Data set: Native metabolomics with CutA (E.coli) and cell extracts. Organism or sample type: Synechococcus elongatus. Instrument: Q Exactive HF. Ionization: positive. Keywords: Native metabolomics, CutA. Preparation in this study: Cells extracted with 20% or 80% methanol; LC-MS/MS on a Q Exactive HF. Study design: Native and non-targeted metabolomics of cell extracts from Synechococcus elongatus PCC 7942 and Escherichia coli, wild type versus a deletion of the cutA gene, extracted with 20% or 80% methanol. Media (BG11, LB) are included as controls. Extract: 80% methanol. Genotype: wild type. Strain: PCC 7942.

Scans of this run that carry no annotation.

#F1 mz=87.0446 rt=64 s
large (over 33%): [56.9655, 69.0705, 87.0446]
medium (8 to 33%): [59.0499, 70.0658, 84.0153]
small (up to 8%): [53.0029, 55.0549]

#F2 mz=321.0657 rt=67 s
large (over 33%): [228.9786, 229.0180, 246.9889]
medium (8 to 33%): [154.9419, 154.9812, 172.9524, 199.0083, 211.0080]
small (up to 8%): [136.9311, 142.9824, 149.0121, 172.9916, 180.9975, 190.9623]

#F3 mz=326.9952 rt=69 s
large (over 33%): [199.0081, 228.9789, 229.0184]
medium (8 to 33%): [154.9419, 154.9819, 172.9515, 172.9927, 180.9978, 211.0085, 246.9889, 303.3353]
small (up to 8%): [134.0610, 136.9319, 142.9821, 168.9982, 190.9631, 269.2699]

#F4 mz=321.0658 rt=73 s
large (over 33%): [199.0080, 228.9790, 229.0184]
medium (8 to 33%): [154.9419, 154.9815, 172.9522, 172.9926, 180.9974, 211.0077, 246.9894]
small (up to 8%): [136.9316, 149.0118, 190.9625, 228.9537]

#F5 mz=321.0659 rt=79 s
large (over 33%): [199.0078, 228.9788, 229.0183]
medium (8 to 33%): [154.9415, 154.9821, 172.9523, 172.9924, 180.9976, 211.0083, 246.9886]
small (up to 8%): [142.9817, 149.0118, 190.9624]

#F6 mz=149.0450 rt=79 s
large (over 33%): [73.0475, 91.0579, 93.0371, 121.0285, 149.0456]
medium (8 to 33%): [65.0392, 75.0267, 85.9798, 121.0383]

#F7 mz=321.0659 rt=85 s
large (over 33%): [199.0081, 228.9793, 229.0184]
medium (8 to 33%): [154.9417, 154.9817, 172.9525, 172.9929, 180.9977, 211.0082, 222.1792, 246.9892]
small (up to 8%): [142.9822, 168.9972]

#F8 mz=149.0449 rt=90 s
large (over 33%): [73.0474, 91.0579, 93.0368, 121.0286, 149.0452]
medium (8 to 33%): [65.0391, 75.0266, 88.9363, 121.0386]

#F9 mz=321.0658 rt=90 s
large (over 33%): [199.0080, 228.9793, 229.0185]
medium (8 to 33%): [154.9817, 172.9526, 172.9922, 180.9968, 211.0079, 246.9893]
small (up to 8%): [142.9824, 154.9414, 168.9971]

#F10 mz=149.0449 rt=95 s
large (over 33%): [73.0473, 91.0578, 93.0369, 121.0288, 149.0453]
medium (8 to 33%): [65.0393, 75.0269]

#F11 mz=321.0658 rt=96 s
large (over 33%): [199.0078, 228.9792, 229.0184]
medium (8 to 33%): [154.9818, 172.9521, 172.9919, 180.9973, 211.0083, 246.9881]
small (up to 8%): [142.9820, 168.9963, 204.1412]

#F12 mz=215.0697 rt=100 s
large (over 33%): [74.0971, 197.1283, 215.0697]
medium (8 to 33%): [83.0864, 116.0530, 179.1176]
small (up to 8%): [69.0705, 93.0708, 176.9729, 178.9641]

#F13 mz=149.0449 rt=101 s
large (over 33%): [91.0579, 93.0367, 121.0285, 149.0450]
medium (8 to 33%): [57.9921, 65.0391, 73.0473, 75.0265]

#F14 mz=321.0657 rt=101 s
large (over 33%): [199.0082, 228.9794, 229.0185]
medium (8 to 33%): [154.9821, 172.9522, 172.9921, 180.9975, 211.0083, 246.9880]
small (up to 8%): [142.9813, 154.9415, 168.9978]

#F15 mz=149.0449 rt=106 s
large (over 33%): [73.0473, 91.0579, 93.0368, 121.0286, 149.0448]
medium (8 to 33%): [61.0836, 65.0391, 75.0269, 121.0383]

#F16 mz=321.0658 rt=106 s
large (over 33%): [199.0084, 229.0185]
medium (8 to 33%): [154.9818, 172.9527, 172.9923, 180.9969, 211.0080, 228.9802, 246.9875]
small (up to 8%): [168.9970]

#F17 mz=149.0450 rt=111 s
large (over 33%): [73.0472, 91.0579, 93.0368, 121.0288, 149.0450]
medium (8 to 33%): [75.0266, 121.0379, 121.0656]

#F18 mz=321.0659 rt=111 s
large (over 33%): [199.0081, 229.0186]
medium (8 to 33%): [154.9817, 180.9974, 211.0087, 228.9803]
small (up to 8%): [142.9820, 168.9969, 172.9517, 172.9932, 246.9881]

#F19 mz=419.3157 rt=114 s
large (over 33%): [57.0706, 71.0862, 85.1018, 149.0235]
small (up to 8%): [105.1274, 203.1827, 277.2268]

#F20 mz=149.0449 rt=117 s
large (over 33%): [73.0473, 91.0580, 93.0371, 121.0284, 149.0449]
medium (8 to 33%): [75.0266, 93.0708, 121.0386]

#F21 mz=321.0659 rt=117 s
large (over 33%): [199.0081, 229.0185]
medium (8 to 33%): [154.9816, 172.9926, 211.0083, 228.9792]
small (up to 8%): [142.9822, 168.9973, 172.9524, 180.9975, 246.9880]

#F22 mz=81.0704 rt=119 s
large (over 33%): [79.0548, 81.0704]
medium (8 to 33%): [53.0392, 56.9655]
small (up to 8%): [54.0344]

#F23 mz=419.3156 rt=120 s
large (over 33%): [57.0706, 71.0862, 85.1017, 149.0235]
small (up to 8%): [113.9056]

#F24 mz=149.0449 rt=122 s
large (over 33%): [73.0472, 91.0579, 93.0369, 121.0287, 149.0445]
medium (8 to 33%): [65.0391, 75.0267, 121.0380, 133.0154]

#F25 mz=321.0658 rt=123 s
large (over 33%): [199.0081, 229.0186]
medium (8 to 33%): [154.9815, 172.9919, 180.9970, 211.0072, 228.9799]
small (up to 8%): [168.9981, 172.9517, 229.0449]

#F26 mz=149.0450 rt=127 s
large (over 33%): [73.0474, 91.0579, 93.0372, 121.0286, 149.0454]
medium (8 to 33%): [53.9616, 57.0341, 65.0392, 74.9526, 75.0269, 89.9775, 93.0711, 121.0390]

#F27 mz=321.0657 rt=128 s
large (over 33%): [199.0079, 229.0186]
medium (8 to 33%): [154.9820, 172.9915, 180.9974, 211.0075, 228.9811]
small (up to 8%): [142.9818, 172.9518, 224.9422, 246.9885]

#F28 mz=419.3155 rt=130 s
large (over 33%): [57.0706, 71.0862, 85.1017, 149.0235]
medium (8 to 33%): [219.8896]
small (up to 8%): [103.1377, 219.8632, 303.3291]

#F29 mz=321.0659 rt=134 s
large (over 33%): [199.0079, 229.0186]
medium (8 to 33%): [154.9817, 172.9928, 180.9976, 211.0084, 228.9816]
small (up to 8%): [168.9979, 246.9883]

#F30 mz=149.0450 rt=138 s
large (over 33%): [73.0475, 91.0578, 93.0373, 121.0286, 149.0449]
medium (8 to 33%): [56.0558, 61.9939, 65.0391, 75.0268, 85.0717, 126.8707]

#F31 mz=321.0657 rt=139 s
large (over 33%): [199.0082, 229.0187]
medium (8 to 33%): [154.9817, 172.9921, 211.0083, 221.1182, 228.9779]
small (up to 8%): [142.9816, 149.0129, 180.9970, 229.0446]

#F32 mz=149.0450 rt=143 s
large (over 33%): [73.0472, 91.0580, 93.0370, 121.0287, 149.0452]
medium (8 to 33%): [65.0394, 75.0266, 111.0435, 121.0393]

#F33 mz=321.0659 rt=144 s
large (over 33%): [199.0079, 229.0184]
medium (8 to 33%): [154.9816, 172.9922, 180.9982, 211.0083, 221.1097, 228.9779]
small (up to 8%): [142.9825, 168.9971, 247.0262]

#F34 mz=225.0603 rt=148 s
large (over 33%): [84.0451, 166.0687, 167.0700, 168.0707, 211.0084, 225.0635]
medium (8 to 33%): [153.8241]

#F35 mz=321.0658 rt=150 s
large (over 33%): [199.0080, 229.0183]
medium (8 to 33%): [154.9818, 172.9926, 211.0086, 228.9805, 303.3397]
small (up to 8%): [180.9979]

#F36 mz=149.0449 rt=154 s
large (over 33%): [73.0474, 75.0266, 91.0578, 93.0367, 121.0286, 149.0455]
medium (8 to 33%): [65.0389, 121.0389]

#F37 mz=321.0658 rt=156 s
large (over 33%): [199.0079, 229.0184]
medium (8 to 33%): [154.9814, 172.9927, 180.9967, 211.0079, 228.9775]
small (up to 8%): [142.9818, 168.9970, 246.9896]

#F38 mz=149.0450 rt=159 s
large (over 33%): [73.0475, 91.0579, 93.0377, 121.0291, 149.0448]
medium (8 to 33%): [65.0391, 75.0267, 82.9177, 121.0375, 121.0657]

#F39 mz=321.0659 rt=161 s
large (over 33%): [199.0082, 229.0186]
medium (8 to 33%): [154.9821, 172.9924, 180.9968, 211.0089, 228.9768]
small (up to 8%): [142.9821, 168.9962, 172.9511, 225.9339]

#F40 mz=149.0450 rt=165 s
large (over 33%): [73.0473, 91.0578, 93.0372, 121.0286, 149.0454]
medium (8 to 33%): [65.0392, 75.0268, 138.8841, 138.9205]

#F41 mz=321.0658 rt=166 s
large (over 33%): [199.0081, 229.0185]
medium (8 to 33%): [154.9816, 172.9920, 211.0078, 228.9774]
small (up to 8%): [142.9822, 180.9979]

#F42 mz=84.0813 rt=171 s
large (over 33%): [84.0813]
medium (8 to 33%): [55.0548, 56.0501]
small (up to 8%): [53.0028, 55.0518]

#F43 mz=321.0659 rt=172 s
large (over 33%): [199.0077, 229.0185]
medium (8 to 33%): [154.9817, 172.9923, 180.9981, 211.0078, 228.9781]
small (up to 8%): [142.9819, 168.9977]

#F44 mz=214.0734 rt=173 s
large (over 33%): [214.0731]
medium (8 to 33%): [140.9999, 187.9166, 205.9270]
small (up to 8%): [77.8770, 105.8883, 158.0271]

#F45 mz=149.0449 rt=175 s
large (over 33%): [73.0473, 75.0266, 91.0579, 93.0368, 121.0288, 149.0442]
medium (8 to 33%): [65.0392, 134.9926]

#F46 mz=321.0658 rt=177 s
large (over 33%): [199.0081, 229.0185]
medium (8 to 33%): [142.9820, 154.9818, 172.9923, 211.0078, 228.9778]
small (up to 8%): [168.9974, 180.9978, 223.9814]

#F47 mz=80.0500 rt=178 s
large (over 33%): [53.0029, 80.0500]
medium (8 to 33%): [53.9982]
small (up to 8%): [51.7540, 53.5279]

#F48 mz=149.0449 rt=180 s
large (over 33%): [73.0474, 91.0580, 93.0374, 121.0287, 149.0447]
medium (8 to 33%): [65.0391, 75.0265, 86.0646]

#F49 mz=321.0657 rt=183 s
large (over 33%): [199.0078, 229.0186]
medium (8 to 33%): [154.9816, 172.9927, 180.9972, 211.0079, 228.9782]
small (up to 8%): [142.9819, 246.9885]

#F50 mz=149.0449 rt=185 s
large (over 33%): [73.0473, 91.0581, 93.0368, 121.0289, 149.0449]
medium (8 to 33%): [55.0185, 65.0391, 75.0266, 79.9325, 121.8785]

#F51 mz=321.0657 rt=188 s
large (over 33%): [199.0078, 229.0185]
medium (8 to 33%): [154.9818, 172.9919, 180.9968, 211.0070, 228.9767]
small (up to 8%): [142.9815]
